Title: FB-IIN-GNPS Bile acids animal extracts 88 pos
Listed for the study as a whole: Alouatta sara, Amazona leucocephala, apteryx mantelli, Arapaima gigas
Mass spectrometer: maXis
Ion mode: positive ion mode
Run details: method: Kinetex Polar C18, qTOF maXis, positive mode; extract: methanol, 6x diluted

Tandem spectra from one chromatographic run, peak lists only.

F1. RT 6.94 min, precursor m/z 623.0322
269.9368 = 4%; 287.9486 = 4%; 289.9448 = 8%; 290.9272 = 4%; 331.9549 = 10%; 333.9488 = 5%; 351.9593 = 7%; 353.9563 = 5%; 373.9632 = 4%; 393.9705 = 20%
395.9669 = 4%; 413.9758 = 13%; 415.9719 = 13%; 455.9884 = 22%; 457.9836 = 7%; 475.9936 = 22%; 477.9895 = 35%; 478.9887 = 5%; 540.0056 = 100%; 541.0099 = 12%
558.0187 = 33%; 623.0328 = 97%

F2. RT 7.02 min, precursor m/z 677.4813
103.0787 = 1%; 124.9986 = 2%; 131.0834 = 1%; 133.9800 = 1%; 160.1194 = 1%; 184.0729 = 11%; 205.0247 = 1%; 325.0276 = 1%; 362.8187 = 1%; 423.1586 = 1%
447.1478 = 1%; 451.0142 = 1%; 677.4796 = 100%

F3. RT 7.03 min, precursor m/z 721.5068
133.0847 = 2%; 450.0126 = 2%; 717.5647 = 2%; 721.5042 = 100%

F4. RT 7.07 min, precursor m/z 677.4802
97.0286 = 1%; 133.9688 = 1%; 184.0741 = 13%; 199.0874 = 2%; 255.2099 = 2%; 305.2072 = 2%; 328.1778 = 2%; 353.2672 = 3%; 677.4808 = 100%

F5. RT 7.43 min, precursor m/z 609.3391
178.1301 = 2%; 194.1596 = 2%; 219.0011 = 1%; 255.2401 = 2%; 257.0824 = 2%; 310.1514 = 2%; 311.1712 = 3%; 327.1626 = 2%; 327.3365 = 2%; 329.1751 = 7%
331.2049 = 2%; 347.1891 = 11%; 348.1914 = 3%; 349.1880 = 1%; 365.2009 = 5%; 371.2021 = 2%; 607.3384 = 1%; 609.3403 = 100%

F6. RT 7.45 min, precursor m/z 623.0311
289.9437 = 6%; 331.9553 = 9%; 333.9471 = 4%; 351.9608 = 10%; 393.9704 = 23%; 395.9652 = 4%; 413.9745 = 11%; 415.9724 = 11%; 455.9855 = 16%; 457.9840 = 6%
475.9924 = 21%; 477.9891 = 33%; 478.9885 = 5%; 540.0065 = 94%; 541.0073 = 13%; 558.0164 = 33%; 623.0314 = 100%

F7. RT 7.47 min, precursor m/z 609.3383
139.0965 = 2%; 193.0755 = 2%; 200.9639 = 3%; 311.1666 = 2%; 313.2964 = 2%; 325.1663 = 2%; 327.1580 = 4%; 329.1808 = 6%; 347.1897 = 15%; 348.1910 = 4%
365.1943 = 7%; 400.1220 = 2%; 609.3380 = 100%

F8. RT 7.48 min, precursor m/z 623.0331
289.9440 = 6%; 290.9291 = 4%; 291.9371 = 5%; 311.9471 = 5%; 331.9529 = 12%; 351.9594 = 9%; 353.9551 = 4%; 373.9647 = 5%; 393.9689 = 26%; 395.9685 = 4%
413.9761 = 17%; 415.9710 = 16%; 455.9875 = 20%; 457.9805 = 5%; 475.9934 = 24%; 477.9883 = 41%; 478.9812 = 5%; 540.0048 = 100%; 541.0090 = 13%; 558.0153 = 33%
559.0212 = 4%; 623.0302 = 98%

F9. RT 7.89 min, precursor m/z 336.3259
107.0873 = 5%; 114.0955 = 4%; 125.0035 = 11%; 149.1326 = 4%; 156.0982 = 4%; 165.0716 = 4%; 176.0036 = 4%; 177.1636 = 4%; 184.0727 = 100%; 228.2368 = 4%
241.0789 = 4%; 264.2678 = 59%; 265.2736 = 6%; 319.2960 = 5%

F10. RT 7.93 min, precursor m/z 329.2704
179.1800 = 4%; 184.0736 = 100%; 185.0728 = 14%; 207.1306 = 9%; 225.0289 = 4%; 264.2670 = 56%; 265.2735 = 9%; 310.3171 = 4%; 327.1707 = 5%; 327.3830 = 5%

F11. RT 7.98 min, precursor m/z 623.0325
287.9460 = 4%; 289.9434 = 7%; 290.9247 = 4%; 291.9384 = 5%; 331.9539 = 10%; 351.9597 = 9%; 353.9555 = 5%; 373.9644 = 4%; 393.9713 = 25%; 395.9657 = 4%
413.9777 = 12%; 415.9726 = 15%; 455.9878 = 17%; 457.9834 = 5%; 475.9938 = 21%; 477.9890 = 38%; 478.9858 = 6%; 540.0050 = 100%; 541.0099 = 11%; 558.0176 = 31%
559.0193 = 4%; 623.0309 = 84%

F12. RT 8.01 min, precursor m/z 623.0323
269.9371 = 3%; 289.9421 = 7%; 291.9402 = 4%; 331.9538 = 12%; 351.9593 = 7%; 353.9525 = 5%; 373.9673 = 4%; 393.9715 = 21%; 395.9668 = 5%; 413.9750 = 14%
415.9736 = 13%; 455.9877 = 14%; 457.9830 = 5%; 475.9933 = 19%; 477.9903 = 32%; 478.9870 = 4%; 540.0060 = 96%; 541.0093 = 11%; 558.0153 = 29%; 559.0186 = 4%
623.0312 = 100%

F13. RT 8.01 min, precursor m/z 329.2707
95.0511 = 7%; 124.9965 = 11%; 184.0718 = 100%; 207.1279 = 11%; 228.2315 = 11%; 264.2694 = 86%; 265.2736 = 18%; 286.2891 = 8%; 310.3076 = 5%; 327.3466 = 15%

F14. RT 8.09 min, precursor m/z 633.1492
169.0503 = 4%; 184.0701 = 6%; 223.0663 = 8%; 224.0636 = 8%; 225.0405 = 15%; 268.9977 = 5%; 286.0164 = 5%; 287.0103 = 11%; 299.0610 = 10%; 300.0662 = 14%
301.0608 = 8%; 302.0602 = 7%; 355.0709 = 12%; 356.0723 = 6%; 357.0662 = 27%; 358.0686 = 7%; 359.0239 = 6%; 361.0269 = 6%; 371.1038 = 4%; 375.0789 = 6%
376.0951 = 4%; 633.1509 = 100%

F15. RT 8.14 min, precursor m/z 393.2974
149.0236 = 100%; 150.0268 = 18%; 167.0287 = 3%; 393.2973 = 21%

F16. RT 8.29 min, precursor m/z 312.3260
147.1156 = 5%; 177.1114 = 5%; 187.8853 = 5%; 246.0759 = 6%; 248.8810 = 6%; 312.3255 = 100%

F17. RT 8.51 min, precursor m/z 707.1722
137.0980 = 5%; 184.0733 = 28%; 223.0623 = 12%; 226.0412 = 7%; 227.0458 = 5%; 285.0087 = 10%; 299.0612 = 16%; 300.0568 = 6%; 301.0637 = 5%; 303.0212 = 7%
355.0713 = 13%; 356.0786 = 11%; 357.0732 = 11%; 358.0678 = 10%; 359.0320 = 6%; 361.0219 = 8%; 375.0832 = 6%; 429.0818 = 6%; 431.0848 = 10%; 528.4738 = 7%
705.4724 = 6%; 707.1721 = 100%

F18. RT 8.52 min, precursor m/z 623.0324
287.9467 = 4%; 289.9440 = 8%; 290.9289 = 4%; 331.9536 = 13%; 333.9490 = 4%; 349.9622 = 4%; 351.9601 = 8%; 353.9551 = 5%; 373.9627 = 4%; 393.9691 = 22%
413.9775 = 15%; 415.9720 = 14%; 455.9863 = 20%; 457.9806 = 6%; 475.9929 = 23%; 477.9896 = 39%; 478.9909 = 4%; 540.0054 = 100%; 541.0071 = 11%; 558.0157 = 31%
559.0193 = 5%; 623.0313 = 96%

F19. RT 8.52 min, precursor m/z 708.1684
168.0518 = 9%; 169.0537 = 5%; 175.0937 = 6%; 184.0723 = 11%; 223.0606 = 5%; 224.0597 = 5%; 225.0529 = 7%; 240.1550 = 5%; 299.0624 = 12%; 300.0646 = 5%
301.0635 = 9%; 302.0598 = 5%; 313.2654 = 6%; 355.0714 = 5%; 356.0705 = 11%; 357.0732 = 10%; 358.0714 = 5%; 359.0569 = 5%; 361.0262 = 10%; 375.0756 = 5%
528.4771 = 9%; 708.1708 = 100%

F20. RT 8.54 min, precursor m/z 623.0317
125.9919 = 5%; 287.9477 = 4%; 289.9417 = 6%; 290.9288 = 5%; 291.9386 = 5%; 329.9580 = 4%; 331.9544 = 11%; 351.9602 = 9%; 353.9529 = 5%; 393.9699 = 22%
395.9664 = 4%; 413.9760 = 15%; 415.9719 = 13%; 455.9863 = 16%; 457.9838 = 8%; 475.9925 = 22%; 477.9897 = 37%; 478.9847 = 5%; 540.0054 = 100%; 541.0085 = 11%
558.0167 = 36%; 623.0305 = 98%

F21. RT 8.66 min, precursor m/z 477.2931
147.1175 = 4%; 153.0745 = 3%; 177.0097 = 4%; 239.2472 = 5%; 253.0427 = 100%; 254.0428 = 14%; 271.0528 = 9%; 309.1041 = 79%; 310.1069 = 11%; 327.1185 = 4%
365.1656 = 20%

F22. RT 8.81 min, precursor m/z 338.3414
95.0868 = 48%; 97.0678 = 35%; 97.0986 = 23%; 98.1057 = 30%; 100.0742 = 41%; 102.0898 = 56%; 107.0896 = 24%; 109.1021 = 47%; 121.1020 = 44%; 123.1186 = 29%
128.1053 = 40%; 135.1143 = 52%; 149.1326 = 40%; 153.1270 = 26%; 163.1488 = 24%; 177.1646 = 27%; 184.0722 = 65%; 264.2677 = 44%; 296.3279 = 27%; 303.2992 = 30%
321.3084 = 45%; 338.3413 = 100%

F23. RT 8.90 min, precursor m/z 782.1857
146.9823 = 9%; 184.0743 = 71%; 223.0615 = 10%; 226.0613 = 8%; 229.0193 = 10%; 299.0624 = 22%; 300.0746 = 13%; 301.0631 = 9%; 355.0705 = 21%; 356.0759 = 16%
357.0669 = 20%; 358.0703 = 15%; 359.0207 = 12%; 359.0739 = 8%; 360.0356 = 10%; 373.0961 = 11%; 374.0911 = 8%; 375.0980 = 9%; 376.0781 = 7%; 431.0863 = 9%
453.0375 = 15%; 782.1849 = 100%

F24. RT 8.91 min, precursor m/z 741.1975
167.0558 = 50%; 169.0503 = 6%; 221.0911 = 7%; 225.0402 = 27%; 239.0959 = 28%; 240.0900 = 5%; 281.0503 = 12%; 282.0473 = 6%; 285.0092 = 7%; 299.0621 = 100%
300.0604 = 23%; 301.0624 = 5%; 341.0161 = 6%; 343.0172 = 7%; 344.9805 = 14%; 345.9708 = 5%; 355.0706 = 9%; 359.0282 = 41%; 360.0263 = 13%; 415.0383 = 20%
416.0345 = 8%; 429.0865 = 8%

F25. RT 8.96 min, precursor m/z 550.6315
109.1032 = 7%; 264.2826 = 5%; 294.2405 = 5%; 296.2527 = 9%; 298.3477 = 6%; 313.2752 = 5%; 349.2947 = 6%; 415.3141 = 7%; 416.3237 = 6%; 433.3252 = 4%
494.0111 = 7%; 548.0485 = 5%; 550.6284 = 100%

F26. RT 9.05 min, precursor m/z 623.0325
289.9417 = 6%; 331.9530 = 12%; 351.9610 = 7%; 353.9533 = 6%; 373.9645 = 4%; 393.9700 = 20%; 395.9649 = 5%; 413.9768 = 14%; 415.9742 = 13%; 455.9871 = 19%
457.9834 = 7%; 475.9944 = 20%; 477.9877 = 36%; 478.9869 = 5%; 540.0059 = 98%; 541.0074 = 12%; 558.0167 = 36%; 623.0327 = 100%

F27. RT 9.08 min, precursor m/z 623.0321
125.9914 = 4%; 269.9377 = 5%; 289.9439 = 7%; 291.9390 = 5%; 329.9586 = 4%; 331.9543 = 13%; 351.9603 = 9%; 353.9540 = 5%; 373.9613 = 4%; 393.9700 = 18%
395.9679 = 5%; 413.9765 = 15%; 415.9738 = 14%; 455.9875 = 20%; 457.9834 = 7%; 475.9935 = 24%; 477.9892 = 38%; 478.9848 = 5%; 540.0062 = 100%; 541.0099 = 14%
558.0174 = 32%; 623.0326 = 97%

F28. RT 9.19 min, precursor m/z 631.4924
121.1001 = 6%; 163.1076 = 4%; 286.2457 = 5%; 319.2237 = 6%; 321.2366 = 7%; 373.2360 = 4%; 376.2579 = 5%; 445.3916 = 5%; 628.5092 = 4%; 629.4702 = 5%
629.5440 = 13%; 631.4904 = 100%

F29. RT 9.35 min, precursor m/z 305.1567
164.9906 = 5%; 193.0148 = 18%; 211.0787 = 5%; 303.1816 = 5%; 305.1582 = 100%

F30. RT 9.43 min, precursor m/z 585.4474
118.0052 = 4%; 121.0637 = 3%; 168.0398 = 4%; 217.1192 = 4%; 263.1651 = 3%; 280.2653 = 7%; 297.2854 = 4%; 307.3096 = 3%; 308.2933 = 9%; 325.3181 = 3%
333.1706 = 4%; 393.9603 = 4%; 413.9703 = 3%; 475.3026 = 4%; 475.3473 = 3%; 491.3486 = 3%; 558.0092 = 13%; 559.0209 = 5%; 583.4304 = 5%; 583.4890 = 16%
585.4490 = 100%

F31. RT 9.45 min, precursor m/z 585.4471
125.9884 = 7%; 127.0730 = 5%; 133.9783 = 5%; 177.1276 = 7%; 235.1280 = 6%; 245.9928 = 6%; 263.1624 = 7%; 281.2699 = 10%; 282.2793 = 10%; 309.3405 = 5%
333.1684 = 7%; 529.3831 = 8%; 558.0178 = 23%; 583.4268 = 16%; 583.4913 = 31%; 585.4485 = 100%

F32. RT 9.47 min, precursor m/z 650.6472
149.1305 = 3%; 252.2692 = 8%; 264.2687 = 100%; 265.2725 = 11%; 266.2630 = 3%; 282.2763 = 17%; 283.2864 = 4%; 293.1855 = 3%; 648.4883 = 4%

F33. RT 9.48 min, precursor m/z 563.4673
163.1106 = 10%; 181.1258 = 23%; 191.1050 = 12%; 209.1171 = 100%; 210.1160 = 10%; 219.1757 = 12%; 237.1120 = 79%; 238.1128 = 15%; 247.1669 = 15%; 265.1784 = 25%
281.2903 = 16%; 282.2819 = 79%; 283.2788 = 13%; 293.1716 = 9%; 299.3021 = 10%; 309.3315 = 9%; 310.3085 = 57%; 311.3144 = 23%; 327.3416 = 8%; 517.4642 = 9%
560.5247 = 9%; 561.3875 = 10%

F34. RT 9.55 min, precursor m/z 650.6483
133.0846 = 7%; 167.1827 = 4%; 181.1242 = 6%; 252.2696 = 16%; 253.2704 = 7%; 264.2684 = 100%; 265.2697 = 20%; 266.2757 = 4%; 279.1906 = 4%; 282.2797 = 25%
283.1751 = 6%; 283.2873 = 6%; 305.2485 = 4%; 319.2659 = 3%; 352.9636 = 3%; 368.3879 = 4%; 437.3228 = 3%; 647.4561 = 4%; 648.4761 = 4%

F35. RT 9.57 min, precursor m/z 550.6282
115.9628 = 5%; 124.0860 = 7%; 140.0351 = 8%; 149.0191 = 10%; 171.0428 = 5%; 177.0928 = 10%; 211.0982 = 6%; 219.1353 = 5%; 250.1398 = 6%; 264.2640 = 7%
268.3074 = 7%; 278.2851 = 6%; 279.2860 = 7%; 282.2762 = 12%; 373.3725 = 6%; 377.2166 = 7%; 416.3257 = 7%; 493.9947 = 7%; 550.6329 = 100%

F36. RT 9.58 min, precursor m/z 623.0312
269.9370 = 4%; 287.9460 = 5%; 289.9437 = 6%; 290.9260 = 4%; 291.9390 = 5%; 331.9546 = 11%; 351.9594 = 6%; 353.9559 = 4%; 373.9658 = 6%; 393.9705 = 20%
413.9778 = 16%; 415.9727 = 14%; 455.9866 = 19%; 457.9854 = 5%; 475.9929 = 23%; 477.9895 = 42%; 478.9885 = 5%; 540.0060 = 97%; 541.0084 = 13%; 558.0170 = 29%
559.0182 = 4%; 623.0319 = 100%

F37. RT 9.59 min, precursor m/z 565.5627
111.0425 = 8%; 112.0453 = 6%; 114.0540 = 6%; 153.0556 = 7%; 154.0542 = 7%; 191.1100 = 12%; 192.1097 = 5%; 209.1169 = 100%; 210.1208 = 10%; 211.1227 = 7%
237.1114 = 49%; 238.1163 = 10%; 281.2993 = 12%; 282.2769 = 93%; 283.2844 = 12%; 299.3056 = 24%; 309.3307 = 10%; 310.3097 = 60%; 311.3185 = 14%; 312.3185 = 9%
327.3352 = 9%; 563.3747 = 9%

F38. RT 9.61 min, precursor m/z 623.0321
125.9918 = 4%; 289.9438 = 5%; 291.9373 = 5%; 311.9460 = 4%; 331.9541 = 10%; 351.9612 = 8%; 353.9587 = 5%; 373.9630 = 4%; 393.9701 = 21%; 395.9634 = 4%
413.9769 = 14%; 415.9700 = 14%; 455.9873 = 19%; 457.9821 = 7%; 475.9941 = 22%; 477.9882 = 38%; 478.9891 = 4%; 540.0057 = 99%; 541.0066 = 11%; 558.0168 = 34%
559.0185 = 4%; 623.0317 = 100%

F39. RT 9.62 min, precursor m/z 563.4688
209.1164 = 57%; 210.1250 = 5%; 219.1719 = 6%; 229.0044 = 5%; 237.1104 = 44%; 281.2874 = 7%; 282.2778 = 100%; 283.2804 = 11%; 299.3083 = 8%; 309.3130 = 10%
310.3092 = 68%; 311.3073 = 8%; 327.3082 = 5%; 327.3354 = 14%; 560.5543 = 6%; 561.4032 = 13%

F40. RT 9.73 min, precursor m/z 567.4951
115.9633 = 4%; 152.1178 = 4%; 166.0587 = 3%; 191.1375 = 3%; 247.2414 = 3%; 264.2746 = 3%; 281.2981 = 10%; 282.2799 = 57%; 283.2791 = 9%; 299.3031 = 6%
310.3096 = 45%; 311.3045 = 7%; 327.3372 = 10%; 489.1134 = 3%; 503.9608 = 3%; 511.2902 = 3%; 564.6436 = 3%; 565.4867 = 5%; 565.5704 = 3%; 565.6101 = 5%
567.4944 = 100%

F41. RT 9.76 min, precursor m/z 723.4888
383.1428 = 3%; 439.2041 = 14%; 440.2102 = 5%; 495.2643 = 81%; 496.2698 = 30%; 497.2667 = 6%; 551.3291 = 93%; 552.3307 = 31%; 553.3367 = 9%; 607.3907 = 78%
608.3950 = 26%; 609.3987 = 5%; 663.4517 = 41%; 664.4576 = 19%; 665.4569 = 3%; 685.4367 = 100%; 686.4371 = 20%

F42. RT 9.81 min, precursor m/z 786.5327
123.0910 = 9%; 124.0873 = 100%; 125.0830 = 24%; 184.0719 = 11%; 383.1429 = 4%; 439.2010 = 7%; 495.2672 = 38%; 496.2669 = 11%; 551.3257 = 33%; 552.3328 = 16%
553.3320 = 5%; 607.3898 = 36%; 608.3929 = 9%; 663.4539 = 17%; 664.4610 = 6%

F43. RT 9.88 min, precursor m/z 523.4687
98.0205 = 7%; 283.2734 = 5%; 313.3070 = 5%; 523.4678 = 100%

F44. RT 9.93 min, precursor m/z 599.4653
124.0908 = 6%; 225.0532 = 4%; 260.9622 = 4%; 307.0881 = 4%; 347.1841 = 8%; 348.1946 = 6%; 359.3714 = 4%; 599.4623 = 100%

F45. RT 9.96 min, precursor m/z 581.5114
133.9765 = 8%; 179.0678 = 4%; 246.1050 = 4%; 252.1642 = 3%; 282.2766 = 3%; 542.2612 = 3%; 579.4936 = 11%; 579.6504 = 3%; 581.5098 = 100%

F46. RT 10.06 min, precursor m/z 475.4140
107.0492 = 100%; 108.0533 = 13%; 121.0638 = 7%; 147.0844 = 3%; 149.0599 = 44%; 158.9903 = 4%; 163.1127 = 43%; 164.1144 = 11%; 205.1218 = 11%

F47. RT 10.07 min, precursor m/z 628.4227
249.0790 = 11%; 277.0738 = 19%; 291.0884 = 18%; 295.0571 = 11%; 311.0767 = 15%; 320.0889 = 13%; 322.1003 = 12%; 339.1083 = 15%; 353.1211 = 19%; 529.3143 = 17%
530.3245 = 36%; 543.3238 = 11%; 571.3663 = 15%; 572.3715 = 100%; 573.3812 = 30%; 574.3734 = 35%; 585.3862 = 12%; 588.4023 = 25%; 589.4132 = 16%; 605.4124 = 15%
607.4043 = 15%; 625.5266 = 12%

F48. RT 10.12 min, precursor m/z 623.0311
269.9374 = 5%; 287.9478 = 4%; 289.9408 = 7%; 290.9272 = 4%; 291.9392 = 4%; 331.9537 = 10%; 351.9588 = 8%; 353.9530 = 5%; 391.9762 = 4%; 393.9692 = 19%
413.9765 = 18%; 415.9718 = 14%; 455.9851 = 18%; 457.9785 = 5%; 475.9942 = 21%; 477.9881 = 40%; 540.0046 = 94%; 541.0099 = 10%; 558.0167 = 29%; 559.0215 = 5%
623.0320 = 100%

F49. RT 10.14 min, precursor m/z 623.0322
269.9363 = 3%; 289.9474 = 6%; 290.9294 = 4%; 291.9369 = 4%; 329.9560 = 3%; 331.9531 = 11%; 333.9500 = 4%; 351.9615 = 8%; 353.9546 = 4%; 393.9705 = 21%
395.9656 = 5%; 413.9770 = 16%; 415.9740 = 13%; 455.9877 = 19%; 457.9850 = 6%; 475.9950 = 25%; 477.9897 = 37%; 540.0054 = 94%; 541.0102 = 12%; 558.0186 = 34%
623.0326 = 100%

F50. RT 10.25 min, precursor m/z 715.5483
167.0683 = 20%; 168.0691 = 5%; 179.9800 = 5%; 240.0953 = 5%; 404.0873 = 5%; 433.2935 = 5%; 434.3049 = 5%; 439.3443 = 10%; 459.3090 = 8%; 461.3098 = 5%
462.3300 = 5%; 463.3312 = 5%; 487.3418 = 13%; 549.4952 = 12%; 571.4693 = 13%; 713.5787 = 7%; 715.5466 = 100%

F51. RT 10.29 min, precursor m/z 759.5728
125.0652 = 4%; 170.1182 = 5%; 183.0624 = 12%; 184.0727 = 6%; 199.1009 = 4%; 240.2390 = 4%; 271.1140 = 5%; 340.3069 = 4%; 477.3186 = 9%; 478.3202 = 7%
503.3330 = 15%; 504.3439 = 8%; 530.3854 = 4%; 578.5102 = 4%; 599.4958 = 5%; 600.4992 = 4%; 643.5391 = 8%; 644.5422 = 6%; 677.9639 = 4%; 757.5534 = 8%
757.6591 = 4%; 759.5732 = 100%

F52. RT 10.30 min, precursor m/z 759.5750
115.9641 = 4%; 183.0649 = 16%; 184.0737 = 7%; 199.0939 = 9%; 210.1066 = 4%; 226.0683 = 4%; 283.1227 = 4%; 310.9453 = 3%; 311.1688 = 4%; 406.1917 = 4%
455.3400 = 3%; 477.3145 = 11%; 478.3223 = 5%; 503.3252 = 11%; 504.3325 = 7%; 577.5190 = 10%; 599.5053 = 4%; 620.4310 = 3%; 643.5271 = 6%; 644.5275 = 4%
757.6290 = 4%; 759.5721 = 100%

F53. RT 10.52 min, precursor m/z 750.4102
135.9721 = 4%; 137.9269 = 3%; 181.0397 = 3%; 181.9534 = 3%; 210.0215 = 3%; 337.1240 = 3%; 616.5564 = 3%; 653.3178 = 3%; 690.5536 = 3%; 709.3790 = 100%
710.3816 = 35%; 710.4921 = 4%; 711.3815 = 48%; 712.3735 = 14%; 747.4086 = 3%; 747.5781 = 8%

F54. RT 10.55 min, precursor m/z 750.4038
693.3480 = 3%; 709.3824 = 100%; 710.3818 = 44%; 711.3788 = 50%; 712.3787 = 17%; 713.3882 = 3%

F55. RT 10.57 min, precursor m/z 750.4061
709.3784 = 100%; 710.3842 = 47%; 711.3780 = 42%; 712.3814 = 12%

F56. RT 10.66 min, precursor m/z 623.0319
204.9719 = 7%; 269.9386 = 7%; 289.9402 = 6%; 291.9388 = 7%; 329.9569 = 5%; 331.9493 = 15%; 333.9459 = 7%; 351.9589 = 9%; 393.9685 = 23%; 395.9731 = 7%
413.9763 = 17%; 415.9746 = 18%; 455.9845 = 34%; 457.9815 = 6%; 475.9904 = 23%; 477.9926 = 44%; 540.0084 = 98%; 541.0103 = 16%; 558.0196 = 33%; 559.0225 = 6%
621.4260 = 8%; 623.0325 = 100%

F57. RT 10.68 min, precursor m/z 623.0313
287.9453 = 6%; 289.9413 = 8%; 329.9613 = 5%; 331.9615 = 7%; 333.9498 = 5%; 351.9585 = 14%; 353.9586 = 5%; 393.9737 = 22%; 395.9672 = 8%; 411.9722 = 5%
413.9776 = 17%; 415.9736 = 16%; 455.9845 = 13%; 457.9829 = 10%; 475.9915 = 21%; 477.9905 = 40%; 540.0071 = 100%; 541.0200 = 10%; 558.0156 = 37%; 559.0192 = 5%
621.4331 = 13%; 623.0329 = 74%

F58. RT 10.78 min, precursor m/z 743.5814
167.0756 = 7%; 439.3479 = 8%; 463.3526 = 11%; 465.3341 = 9%; 471.3476 = 6%; 487.3361 = 14%; 488.3445 = 5%; 558.4825 = 22%; 577.5108 = 6%; 599.4938 = 10%
599.5523 = 5%; 741.6029 = 7%; 743.5783 = 100%

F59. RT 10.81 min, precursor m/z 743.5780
167.0687 = 15%; 191.0689 = 3%; 221.1093 = 3%; 239.2348 = 5%; 265.2557 = 4%; 439.3336 = 9%; 440.3413 = 4%; 461.3276 = 15%; 462.3257 = 10%; 465.3582 = 4%
466.3659 = 5%; 487.3427 = 13%; 488.3500 = 7%; 489.3704 = 3%; 577.5112 = 13%; 578.5273 = 4%; 599.5007 = 8%; 619.5241 = 7%; 727.5720 = 4%; 741.5499 = 8%
743.5765 = 100%

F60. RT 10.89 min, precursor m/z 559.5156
133.9766 = 6%; 211.1023 = 5%; 559.5170 = 100%

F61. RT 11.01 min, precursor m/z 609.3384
176.0656 = 6%; 310.3166 = 5%; 400.9955 = 4%; 607.3909 = 4%; 607.5281 = 12%; 609.3391 = 100%

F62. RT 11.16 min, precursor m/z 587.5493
103.0127 = 5%; 133.9739 = 11%; 173.0705 = 5%; 196.0083 = 5%; 243.2112 = 5%; 291.0177 = 4%; 310.9366 = 5%; 356.1364 = 4%; 522.8010 = 5%; 587.5479 = 100%

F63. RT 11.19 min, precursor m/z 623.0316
269.9408 = 9%; 289.9452 = 7%; 290.9272 = 7%; 309.9417 = 6%; 331.9510 = 12%; 351.9573 = 8%; 353.9543 = 6%; 373.9598 = 6%; 393.9783 = 9%; 395.9756 = 7%
413.9732 = 16%; 415.9709 = 16%; 455.9853 = 15%; 457.9843 = 9%; 475.9998 = 16%; 477.9891 = 26%; 478.9753 = 7%; 540.0064 = 100%; 541.0028 = 11%; 558.0131 = 39%
621.4188 = 8%; 623.0327 = 80%
